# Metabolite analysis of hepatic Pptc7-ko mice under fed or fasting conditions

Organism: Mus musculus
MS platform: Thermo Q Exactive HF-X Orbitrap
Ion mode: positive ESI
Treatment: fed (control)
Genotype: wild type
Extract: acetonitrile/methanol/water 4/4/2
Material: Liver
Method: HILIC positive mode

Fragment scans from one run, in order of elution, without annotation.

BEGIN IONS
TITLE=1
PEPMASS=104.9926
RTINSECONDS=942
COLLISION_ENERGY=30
83.9830 760
85.8907 786
97.1189 999
END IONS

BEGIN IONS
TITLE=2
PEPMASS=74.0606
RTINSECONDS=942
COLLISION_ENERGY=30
56.0502 945
57.0342 438
74.0607 999
END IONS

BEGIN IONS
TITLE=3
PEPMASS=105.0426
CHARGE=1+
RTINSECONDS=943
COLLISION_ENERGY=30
61.0849 999
79.0546 986
85.8971 705
92.9998 725
END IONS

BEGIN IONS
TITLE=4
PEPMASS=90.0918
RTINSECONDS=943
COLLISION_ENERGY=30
70.0658 66
72.0814 999
90.0918 559
END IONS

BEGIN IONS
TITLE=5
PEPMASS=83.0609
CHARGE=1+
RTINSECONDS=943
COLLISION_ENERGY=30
56.0501 47
83.0609 999
END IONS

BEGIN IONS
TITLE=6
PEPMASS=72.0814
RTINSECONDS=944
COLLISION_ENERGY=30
53.0392 5
55.0549 232
56.0501 11
57.0580 71
70.0657 20
72.0814 999
END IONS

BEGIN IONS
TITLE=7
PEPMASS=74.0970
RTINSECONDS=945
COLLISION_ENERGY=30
56.0501 89
57.0341 44
57.0454 6
74.0970 999
END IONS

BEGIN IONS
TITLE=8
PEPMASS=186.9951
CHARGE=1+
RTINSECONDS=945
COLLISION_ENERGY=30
104.9926 999
END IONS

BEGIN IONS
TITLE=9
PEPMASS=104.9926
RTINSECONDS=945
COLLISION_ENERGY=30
67.0466 999
78.9714 877
98.0620 821
END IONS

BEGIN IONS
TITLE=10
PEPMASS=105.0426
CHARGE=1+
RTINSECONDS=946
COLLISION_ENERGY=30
61.0848 990
79.0549 999
END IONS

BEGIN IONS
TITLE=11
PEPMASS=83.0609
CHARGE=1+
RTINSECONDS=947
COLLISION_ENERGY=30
55.0297 7
55.0549 5
56.0502 39
83.0609 999
END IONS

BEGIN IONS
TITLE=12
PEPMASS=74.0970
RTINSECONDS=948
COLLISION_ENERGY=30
56.0502 97
57.0342 51
57.0454 7
74.0971 999
END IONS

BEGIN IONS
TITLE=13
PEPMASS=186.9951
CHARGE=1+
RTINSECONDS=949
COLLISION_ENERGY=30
104.9926 999
END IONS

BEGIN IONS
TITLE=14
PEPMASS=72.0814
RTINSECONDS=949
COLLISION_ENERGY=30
53.0392 9
55.0549 254
56.0500 15
57.0580 78
70.0658 17
72.0814 999
END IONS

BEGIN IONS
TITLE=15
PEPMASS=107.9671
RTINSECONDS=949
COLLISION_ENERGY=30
59.9643 90
80.0498 213
81.0452 999
END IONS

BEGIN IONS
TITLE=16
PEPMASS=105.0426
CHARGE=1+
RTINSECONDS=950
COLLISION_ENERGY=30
52.0168 780
58.9990 758
61.0192 815
64.9284 899
79.0547 999
86.9508 832
98.0350 750
98.9421 926
100.1209 820
END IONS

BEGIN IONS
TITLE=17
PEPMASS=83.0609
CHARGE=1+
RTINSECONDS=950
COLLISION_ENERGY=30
55.0298 6
56.0501 42
83.0609 999
END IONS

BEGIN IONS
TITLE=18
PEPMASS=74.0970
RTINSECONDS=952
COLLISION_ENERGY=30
56.0502 95
57.0342 44
57.0454 6
74.0971 999
END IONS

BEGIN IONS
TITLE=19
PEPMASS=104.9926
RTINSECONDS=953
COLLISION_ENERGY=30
54.8797 885
56.8199 849
80.2636 998
83.3959 999
END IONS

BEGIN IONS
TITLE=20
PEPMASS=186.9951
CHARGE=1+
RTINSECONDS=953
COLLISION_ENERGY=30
104.9926 999
END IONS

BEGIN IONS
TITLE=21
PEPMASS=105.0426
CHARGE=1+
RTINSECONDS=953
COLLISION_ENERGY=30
56.9774 782
79.0546 999
END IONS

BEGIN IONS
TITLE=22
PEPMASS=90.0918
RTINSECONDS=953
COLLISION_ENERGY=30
70.0657 62
72.0814 999
90.0918 504
END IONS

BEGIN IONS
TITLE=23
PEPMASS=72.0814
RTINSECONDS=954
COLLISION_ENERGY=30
53.0392 9
55.0549 256
56.0501 10
57.0580 80
70.0656 16
72.0814 999
END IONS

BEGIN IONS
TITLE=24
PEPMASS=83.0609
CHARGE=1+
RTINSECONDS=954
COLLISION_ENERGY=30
55.0298 7
56.0502 44
83.0609 999
END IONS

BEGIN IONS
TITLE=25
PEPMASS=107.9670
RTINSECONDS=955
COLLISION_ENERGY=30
59.9216 159
80.0499 252
81.0452 999
93.0576 183
END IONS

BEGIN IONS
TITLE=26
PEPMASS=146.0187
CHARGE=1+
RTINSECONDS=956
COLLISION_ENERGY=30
56.0500 302
57.0342 829
72.0450 340
82.0659 307
85.8881 334
86.0606 617
87.0444 999
114.9980 337
122.9691 308
128.0708 334
END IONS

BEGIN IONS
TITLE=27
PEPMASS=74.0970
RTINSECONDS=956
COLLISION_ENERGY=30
56.0502 81
57.0342 37
57.0454 7
74.0971 999
END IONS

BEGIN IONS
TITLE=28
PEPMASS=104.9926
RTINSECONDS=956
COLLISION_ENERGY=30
56.9645 999
60.0813 879
61.0847 830
81.0786 720
END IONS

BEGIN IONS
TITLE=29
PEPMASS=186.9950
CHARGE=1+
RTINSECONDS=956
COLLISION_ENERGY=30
104.9926 999
END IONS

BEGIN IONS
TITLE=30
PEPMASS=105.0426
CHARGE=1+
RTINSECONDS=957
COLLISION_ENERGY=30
50.3069 951
50.4375 924
57.4394 979
71.6873 895
74.1711 941
87.1907 988
97.5371 950
103.5167 999
END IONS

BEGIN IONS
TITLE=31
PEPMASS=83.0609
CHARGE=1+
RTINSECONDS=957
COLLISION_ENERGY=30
56.0501 38
83.0609 999
END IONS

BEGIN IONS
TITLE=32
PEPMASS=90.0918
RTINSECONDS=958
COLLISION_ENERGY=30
70.0657 72
72.0814 999
90.0918 538
END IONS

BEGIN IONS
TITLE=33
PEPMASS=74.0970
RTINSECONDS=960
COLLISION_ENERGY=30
56.0502 92
57.0342 43
74.0971 999
END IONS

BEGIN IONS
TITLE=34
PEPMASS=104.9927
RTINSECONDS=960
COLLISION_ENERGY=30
53.1257 816
53.2294 862
53.9977 892
55.7433 916
58.3710 881
62.8418 883
69.4459 946
74.5533 999
END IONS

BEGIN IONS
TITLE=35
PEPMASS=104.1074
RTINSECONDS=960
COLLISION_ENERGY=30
51.9693 6
54.8983 6
58.0658 131
59.0737 7
59.9614 6
60.0814 250
86.0605 12
87.0445 8
104.1073 999
END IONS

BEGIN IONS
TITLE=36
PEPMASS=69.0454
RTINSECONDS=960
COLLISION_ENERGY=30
69.0454 999
END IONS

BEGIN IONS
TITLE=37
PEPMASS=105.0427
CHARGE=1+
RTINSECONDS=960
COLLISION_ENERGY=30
61.0847 999
83.9693 687
100.0461 758
END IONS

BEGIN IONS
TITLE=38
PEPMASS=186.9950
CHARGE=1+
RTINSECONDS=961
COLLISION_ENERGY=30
104.9926 999
END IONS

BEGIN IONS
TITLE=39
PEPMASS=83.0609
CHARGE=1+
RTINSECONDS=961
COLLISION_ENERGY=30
55.0297 6
56.0502 42
83.0609 999
END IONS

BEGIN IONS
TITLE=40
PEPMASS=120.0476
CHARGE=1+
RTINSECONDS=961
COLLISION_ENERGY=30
78.0011 19
78.9851 14
92.0499 5
96.0116 255
96.9955 64
100.0216 12
102.0372 31
102.0916 11
110.0602 10
120.0477 999
END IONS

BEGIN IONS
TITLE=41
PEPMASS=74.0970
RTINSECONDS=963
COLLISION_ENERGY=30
56.0502 93
57.0342 46
57.0454 6
74.0971 999
END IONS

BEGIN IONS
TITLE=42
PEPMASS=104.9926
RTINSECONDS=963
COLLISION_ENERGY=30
52.9176 576
54.9982 507
60.0813 999
73.8969 618
79.0548 671
98.9068 594
END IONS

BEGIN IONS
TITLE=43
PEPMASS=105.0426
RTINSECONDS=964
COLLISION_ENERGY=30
63.1184 999
85.9044 913
97.3957 849
END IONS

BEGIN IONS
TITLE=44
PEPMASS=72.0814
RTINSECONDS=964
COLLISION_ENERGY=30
55.0549 225
56.0502 10
57.0580 76
70.0658 17
72.0814 999
END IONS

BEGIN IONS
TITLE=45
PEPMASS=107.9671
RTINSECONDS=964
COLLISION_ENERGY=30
50.9968 119
65.0483 145
66.0223 125
81.0453 999
END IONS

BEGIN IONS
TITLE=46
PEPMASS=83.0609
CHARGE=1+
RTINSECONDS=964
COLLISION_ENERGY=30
56.0502 45
83.0610 999
END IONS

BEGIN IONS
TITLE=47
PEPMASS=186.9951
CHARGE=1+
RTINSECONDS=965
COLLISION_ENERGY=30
104.9927 999
END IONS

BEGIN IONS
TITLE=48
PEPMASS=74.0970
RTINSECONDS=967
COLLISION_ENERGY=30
56.0502 100
57.0342 43
57.0454 7
74.0970 999
END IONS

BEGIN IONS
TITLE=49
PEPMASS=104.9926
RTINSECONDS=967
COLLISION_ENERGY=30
52.3366 999
53.3053 748
68.7248 844
75.6564 789
88.0761 851
END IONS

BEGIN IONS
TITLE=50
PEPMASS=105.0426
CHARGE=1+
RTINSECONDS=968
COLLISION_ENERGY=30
61.0848 999
88.7490 806
90.7152 929
103.5373 998
END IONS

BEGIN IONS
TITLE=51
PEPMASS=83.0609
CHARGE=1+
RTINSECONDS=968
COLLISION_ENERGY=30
55.0297 6
55.0549 5
56.0502 44
83.0609 999
END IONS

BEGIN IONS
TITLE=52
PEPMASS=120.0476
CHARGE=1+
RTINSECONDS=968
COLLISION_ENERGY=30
78.0011 16
78.9850 16
92.0499 7
96.0115 259
96.9955 58
100.0216 12
102.0373 32
102.0916 13
110.0603 6
120.0477 999
END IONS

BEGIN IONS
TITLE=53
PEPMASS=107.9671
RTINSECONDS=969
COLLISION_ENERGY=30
66.9320 134
80.0500 307
81.0453 999
END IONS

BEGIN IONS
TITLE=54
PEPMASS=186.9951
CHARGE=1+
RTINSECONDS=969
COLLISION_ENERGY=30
104.9927 999
END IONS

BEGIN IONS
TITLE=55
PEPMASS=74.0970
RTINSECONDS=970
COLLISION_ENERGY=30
56.0502 93
57.0342 45
57.0454 7
74.0971 999
END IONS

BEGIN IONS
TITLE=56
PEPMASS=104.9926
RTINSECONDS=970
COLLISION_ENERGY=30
59.9103 696
79.0547 881
79.0938 755
95.1273 791
103.0546 999
END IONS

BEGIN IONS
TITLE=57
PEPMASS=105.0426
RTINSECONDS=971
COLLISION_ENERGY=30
54.9408 766
80.9876 999
END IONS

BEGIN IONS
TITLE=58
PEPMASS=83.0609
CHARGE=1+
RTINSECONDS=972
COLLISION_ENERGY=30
55.0297 6
56.0501 39
83.0609 999
END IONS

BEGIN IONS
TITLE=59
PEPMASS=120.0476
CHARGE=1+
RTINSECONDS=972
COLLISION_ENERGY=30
78.0010 13
78.9851 13
96.0115 243
96.9955 57
100.0217 11
102.0373 32
102.0918 11
110.0603 6
120.0477 999
END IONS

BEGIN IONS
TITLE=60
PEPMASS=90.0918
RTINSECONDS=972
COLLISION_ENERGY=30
70.0657 63
72.0813 999
90.0918 514
END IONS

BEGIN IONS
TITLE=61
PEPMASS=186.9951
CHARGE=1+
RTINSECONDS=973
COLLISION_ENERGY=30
104.9926 999
END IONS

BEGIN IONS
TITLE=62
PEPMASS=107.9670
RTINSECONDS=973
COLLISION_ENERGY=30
72.9141 180
80.0500 321
80.9240 164
81.0453 999
END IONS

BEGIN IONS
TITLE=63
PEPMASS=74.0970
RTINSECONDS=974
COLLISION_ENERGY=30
56.0502 90
57.0342 44
57.0454 7
74.0971 999
END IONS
